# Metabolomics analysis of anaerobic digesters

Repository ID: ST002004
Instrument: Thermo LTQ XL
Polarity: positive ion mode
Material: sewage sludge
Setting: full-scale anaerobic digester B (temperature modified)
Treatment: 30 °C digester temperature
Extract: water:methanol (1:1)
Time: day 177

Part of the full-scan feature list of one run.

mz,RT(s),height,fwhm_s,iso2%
512.414,325,7.8e3,65,-
401.120,326,2.5e4,12,-
268.097,326,1.6e4,11,-
129.065,328,2.5e4,48,-
291.143,329,1.1e4,24,-
60.044,330,3.6e5,12,-
88.075,330,3.4e5,7,-
69.044,330,2.9e5,10,-
137.043,330,7.8e3,17,-
388.254,331,3.4e4,32,-
279.159,331,8.9e3,84,-
175.107,332,1.7e4,23,-
329.099,333,1.0e4,19,-
112.895,333,9.9e3,19,-
114.091,333,1.5e4,19,-
269.080,334,6.6e4,46,-
308.170,334,2.2e4,10,-
415.324,334,1.3e4,5,-
397.294,334,1.2e4,55,-
328.320,334,1.0e4,39,-
286.123,334,1.0e4,9,-
103.955,334,7.8e3,7,-
409.183,334,7.7e3,9,-
288.110,335,7.1e4,58,-
372.036,335,9.5e3,27,-
424.363,335,7.8e3,56,-
59.060,336,3.2e5,5,-
286.108,336,1.8e4,15,-
179.972,336,1.4e4,10,-
307.036,336,1.2e4,22,-
371.298,336,1.1e4,53,-
64.014,336,1.0e4,15,-
65.019,336,9.2e3,10,-
69.044,337,3.4e5,11,-
251.077,337,1.3e4,46,-
330.336,337,1.2e4,21,-
300.965,337,9.4e3,17,-
59.060,338,3.7e5,5,-
88.075,338,3.4e5,7,-
177.032,338,6.2e4,49,-
187.143,338,1.1e4,18,-
145.097,338,8.4e3,59,-
60.044,339,3.6e5,6,-
286.106,339,1.3e4,23,-
284.222,339,9.6e3,32,-
326.066,339,8.7e3,28,-
570.456,339,8.1e3,34,-
105.042,340,1.7e4,19,-
181.028,340,1.5e4,13,-
213.054,340,7.7e3,10,-
458.347,341,2.8e4,159,-
251.069,341,1.3e4,52,-
210.079,341,8.6e3,23,-
81.044,341,7.9e3,32,-
112.050,342,3.8e5,5,-
113.070,342,2.3e4,23,-
168.933,342,1.2e4,16,-
526.430,342,1.1e4,22,-
99.055,342,9.9e3,25,-
113.045,342,8.8e3,23,-
240.065,343,7.8e3,22,-
146.980,344,4.6e4,61,-
325.073,344,1.1e4,14,-
303.308,344,8.2e3,32,-
88.075,345,3.3e5,5,-
287.117,345,1.2e5,53,-
83.060,345,2.7e4,8,-
452.393,345,8.7e3,8,-
165.113,346,1.8e4,25,-
113.071,346,1.4e4,7,-
123.092,348,1.7e4,7,-
73.039,348,8.9e3,23,-
88.075,349,2.7e5,4,-
74.096,349,4.9e4,34,-
268.097,349,2.0e4,15,-
105.042,349,1.9e4,28,-
325.071,349,9.6e3,5,-
187.107,349,8.6e3,13,-
127.086,349,8.0e3,51,-
60.044,350,3.2e5,16,-
200.902,350,2.1e4,10,-
284.222,350,8.0e3,16,-
99.055,350,8.0e3,21,-
59.060,352,3.7e5,4,-
195.122,352,1.1e4,13,-
83.060,353,3.1e4,24,-
205.118,353,1.7e4,20,-
386.238,353,1.4e4,37,-
571.219,353,8.6e3,15,-
144.982,354,1.4e5,47,-
302.305,354,3.0e4,68,-
286.107,354,2.4e4,8,-
166.072,354,2.0e4,32,-
69.044,354,3.1e5,15,-
152.056,354,1.9e5,6,-
515.243,354,2.6e4,11,-
516.246,354,1.5e4,14,-
124.087,354,1.3e4,14,-
184.927,354,1.1e4,10,-
131.081,354,9.0e3,18,-
103.955,354,7.6e3,21,-
553.209,355,1.3e4,26,-
223.038,355,8.7e3,36,-
274.281,356,2.1e4,10,-
152.959,357,1.6e4,6,-
112.896,357,1.1e4,8,-
152.056,358,2.9e5,4,-
324.069,358,1.6e5,41,-
358.368,358,9.0e3,14,-
168.933,358,8.8e3,4,-
453.209,358,8.4e3,5,-
140.001,359,1.8e4,22,-
274.279,360,3.2e4,25,-
112.048,361,2.8e4,5,-
286.121,361,1.7e4,25,-
79.988,361,1.6e4,4,-
455.349,361,1.4e4,7,-
326.066,361,1.2e4,34,-
364.091,361,8.8e3,33,-
81.987,362,5.4e4,47,-
513.203,362,3.3e4,22,-
104.992,362,2.8e4,25,-
274.266,362,2.6e4,11,-
372.347,362,2.6e4,48,-
286.123,362,1.1e4,15,-
222.097,362,8.6e3,19,-
272.258,362,8.4e3,44,-
435.251,362,8.1e3,23,-
432.280,363,2.8e4,38,-
114.091,363,1.4e4,35,-
113.047,363,1.0e4,6,-
274.289,363,9.9e3,7,-
325.072,364,1.2e4,19,-
229.095,364,1.1e4,17,-
161.092,364,8.6e3,12,-
228.102,364,1.2e4,27,-
80.993,364,1.2e4,14,-
391.224,364,8.8e3,19,-
370.331,365,2.1e4,27,-
111.066,366,3.6e4,25,-
182.948,366,1.9e4,38,-
404.249,366,1.5e4,21,-
286.108,366,1.4e4,12,-
200.023,366,9.4e3,32,-
315.084,367,7.1e4,11,-
277.128,367,2.0e4,53,-
181.028,367,1.8e4,27,-
166.974,367,1.4e4,45,-
326.068,367,1.2e4,23,-
98.919,367,9.1e3,27,-
275.271,367,8.9e3,14,-
274.283,367,8.0e3,10,-
60.044,368,2.5e5,9,-
294.154,368,4.9e4,17,-
299.110,368,1.1e4,12,-
88.075,369,1.6e5,18,-
101.071,369,8.2e4,38,-
113.071,369,2.2e4,30,-
335.181,369,8.0e3,5,-
325.072,370,1.3e4,11,-
114.893,370,9.9e3,9,-
308.058,370,8.6e3,7,-
339.141,371,1.6e5,19,-
112.895,371,2.5e4,25,-
138.091,371,8.3e3,14,-
229.101,372,7.3e4,28,-
96.921,372,2.7e4,21,-
124.086,372,2.3e4,35,-
120.966,372,1.9e4,42,-
274.258,372,1.1e4,5,-
113.047,372,1.0e4,11,-
398.002,372,8.9e3,17,-
274.261,372,8.4e3,14,-
165.109,373,2.6e4,16,-
266.053,373,1.0e5,27,8
340.144,374,1.8e4,18,-
455.177,374,1.2e4,7,-
397.294,374,8.7e3,17,-
457.194,375,1.8e4,15,-
114.893,375,1.2e4,7,-
136.940,375,1.2e4,29,-
165.109,376,2.7e4,14,-
287.154,376,8.8e3,21,-
60.044,377,2.4e5,5,-
250.079,377,3.2e4,25,-
274.267,377,1.8e4,10,-
479.275,377,8.4e3,12,-
495.194,378,2.5e4,26,-
81.044,378,8.1e3,4,-
252.109,379,9.6e3,3,-
430.264,380,1.2e4,22,-
379.147,381,2.4e4,22,-
112.048,381,2.3e4,10,-
469.203,381,1.1e4,22,-
164.106,381,1.1e4,19,-
344.227,381,1.0e4,27,-
114.091,382,1.3e4,24,-
394.352,382,8.8e3,14,-
60.044,383,2.4e5,4,-
318.300,383,8.1e4,15,-
112.052,383,1.7e4,5,-
246.242,383,1.6e4,9,-
448.275,383,1.1e4,31,-
456.191,383,1.7e5,22,-
286.150,383,9.4e4,19,-
104.992,383,2.9e4,10,-
81.988,383,1.1e4,13,-
455.172,383,9.3e3,12,-
268.052,383,8.4e3,7,-
190.012,384,2.0e4,34,-
120.966,385,9.8e3,17,-
475.308,386,1.8e4,9,-
498.400,386,1.1e4,13,-
96.921,386,9.6e3,22,-
244.263,386,8.6e3,28,-
60.044,387,2.8e5,9,-
341.156,387,8.6e3,19,-
287.116,388,4.1e4,12,-
475.300,388,8.9e3,15,-
114.893,388,7.7e3,10,-
254.175,389,4.0e4,15,-
112.896,389,8.5e3,6,-
471.182,390,6.8e4,23,-
269.107,390,2.3e4,31,-
526.429,390,1.1e4,48,-
570.456,390,7.7e3,10,-
497.234,391,1.6e4,15,-
459.351,391,1.3e4,24,-
290.085,392,2.8e4,24,-
268.097,392,1.3e4,14,-
511.188,392,1.2e4,15,-
152.054,392,8.7e3,4,-
153.059,393,2.1e4,11,-
146.980,393,1.2e4,12,-
200.023,393,7.7e3,12,-
511.395,393,1.4e5,15,-
455.348,393,3.4e4,11,-
453.324,393,1.6e4,7,-
472.186,393,1.4e4,13,-
476.306,394,4.0e4,15,-
355.136,394,1.4e4,14,-
113.071,394,9.7e3,11,-
475.348,394,8.0e3,13,-
306.059,395,1.0e5,31,9
326.378,395,1.6e4,9,-
453.333,395,1.2e4,7,-
137.045,395,8.8e3,5,-
176.139,396,2.2e4,14,-
381.152,396,1.1e4,16,-
408.209,396,8.6e3,12,-
378.321,396,8.5e3,10,-
79.989,397,2.3e5,24,-
123.091,397,9.1e4,22,-
455.352,397,1.5e4,7,-
286.310,397,1.2e4,9,-
183.062,397,9.0e3,20,-
223.074,397,8.0e3,29,-
411.321,397,7.9e3,12,-
165.109,398,4.0e4,12,-
342.212,398,2.8e4,22,-
360.222,398,2.2e4,22,-
365.177,398,7.7e3,21,-
326.157,399,1.3e4,12,-
479.276,399,1.1e4,24,-
463.302,399,1.0e4,20,-
105.042,399,9.5e3,14,-
406.202,400,1.6e5,23,-
118.086,400,4.4e4,76,-
487.177,400,2.9e4,12,-
114.091,400,1.7e4,25,-
363.141,400,8.7e3,30,-
60.044,401,2.9e5,5,-
244.092,401,2.8e5,19,-
282.048,401,2.9e4,16,-
286.119,401,1.3e4,15,-
266.074,401,1.1e4,19,-
247.209,401,9.7e3,12,-
344.166,402,9.0e3,7,-
502.372,403,2.4e4,21,-
302.145,403,1.5e4,10,-
270.315,403,9.1e3,10,-
260.222,403,8.3e3,9,-
193.143,403,8.3e3,7,-
304.299,403,5.2e4,10,-
358.367,403,2.8e4,12,-
325.072,403,7.7e3,14,-
331.340,404,8.2e3,30,-
230.247,405,5.8e4,21,-
287.116,405,4.9e4,16,-
83.060,405,2.0e4,16,-
300.289,406,1.1e5,8,-
358.342,406,4.3e4,9,-
274.302,406,1.4e4,11,-
274.249,407,2.3e4,13,-
274.238,407,2.2e4,11,-
274.209,407,1.9e4,5,-
274.339,407,1.7e4,13,-
274.307,407,1.6e4,13,-
164.115,407,8.2e3,17,-
112.625,407,8.2e3,13,-
276.280,408,1.4e5,10,-
274.279,408,1.3e5,7,-
274.266,408,1.3e5,10,-
274.260,408,6.3e4,13,-
274.258,408,2.7e4,6,-
212.118,408,1.1e4,20,-
274.247,409,1.9e4,13,-
274.300,409,1.7e4,16,-
286.273,409,1.1e4,5,-
521.334,409,1.1e4,22,-
474.290,409,9.7e3,28,-
231.251,409,8.8e3,26,-
275.271,410,4.5e4,12,-
274.294,410,2.3e4,18,-
272.258,411,9.7e4,7,32
274.263,411,5.5e4,13,-
330.311,411,3.1e4,10,-
81.987,411,1.6e4,8,-
274.241,411,1.4e4,13,-
274.207,411,1.3e4,13,-
334.295,411,9.4e3,17,-
275.263,412,9.7e3,13,-
101.071,412,3.0e5,5,-
242.284,412,1.8e5,23,-
258.242,412,3.8e4,7,-
368.425,412,2.6e4,7,-
520.331,413,3.7e4,22,-
285.102,413,3.0e4,21,-
541.260,413,1.6e4,7,-
60.063,413,9.3e3,30,-
329.324,413,8.0e3,7,-
112.888,414,1.4e4,14,-
256.257,414,9.1e3,12,-
274.280,415,1.5e5,13,-
274.267,415,1.4e5,8,-
274.292,415,2.3e4,18,-
111.066,415,1.4e4,26,-
199.180,415,9.8e3,14,-
274.281,416,8.6e4,7,-
322.054,416,6.5e4,21,-
274.238,416,2.3e4,9,-
556.404,416,1.0e4,6,-
284.098,417,3.8e5,15,-
79.989,417,2.2e5,4,-
306.080,417,2.1e4,17,-
527.383,417,8.2e3,7,-
318.279,417,7.7e3,12,-
302.305,418,6.5e4,36,-
274.289,418,3.7e4,19,-
356.352,419,2.0e4,21,-
313.154,419,1.9e4,14,-
266.054,419,1.0e4,5,-
79.989,420,2.4e5,5,-
81.987,420,1.7e4,8,-
170.128,420,9.5e3,9,-
246.242,420,9.8e4,11,-
111.066,420,1.2e4,8,-
330.336,421,3.2e4,31,-
328.320,421,2.6e4,36,-
372.347,422,4.2e4,22,-
275.272,422,1.9e4,7,-
362.326,423,2.5e4,9,-
247.245,423,1.2e4,13,-
463.302,423,1.1e4,27,-
286.106,423,9.4e3,15,-
112.896,423,8.7e3,5,-
325.072,423,7.9e3,18,-
60.044,425,3.4e5,6,-
244.263,425,2.7e5,8,-
112.050,425,2.4e4,6,-
268.098,425,1.6e4,9,-
260.221,425,9.2e3,16,-
370.331,426,3.8e4,20,-
214.252,426,2.8e4,10,-
228.268,426,2.3e4,4,-
536.326,426,8.7e3,20,-
118.086,427,4.1e4,36,-
564.358,427,3.8e4,14,-
585.286,427,1.6e4,7,-
455.346,427,1.4e4,8,-
572.400,427,1.1e4,8,-
325.227,427,1.0e4,8,-
267.172,427,9.4e3,9,-
278.211,427,8.4e3,12,-
432.280,427,8.3e3,12,-
429.318,427,7.7e3,14,-
60.044,428,2.8e5,6,-
218.211,429,5.3e4,11,-
373.350,429,1.4e4,18,-
164.115,429,1.2e4,6,-
371.334,429,1.0e4,18,-
165.109,429,6.9e4,13,-
523.302,429,1.2e4,7,-
225.134,429,7.7e3,6,-
60.044,430,3.9e5,4,-
123.091,430,1.9e5,22,-
260.258,430,1.5e4,11,-
288.253,431,9.4e4,18,-
200.237,431,4.5e4,9,-
262.201,431,1.4e4,15,-
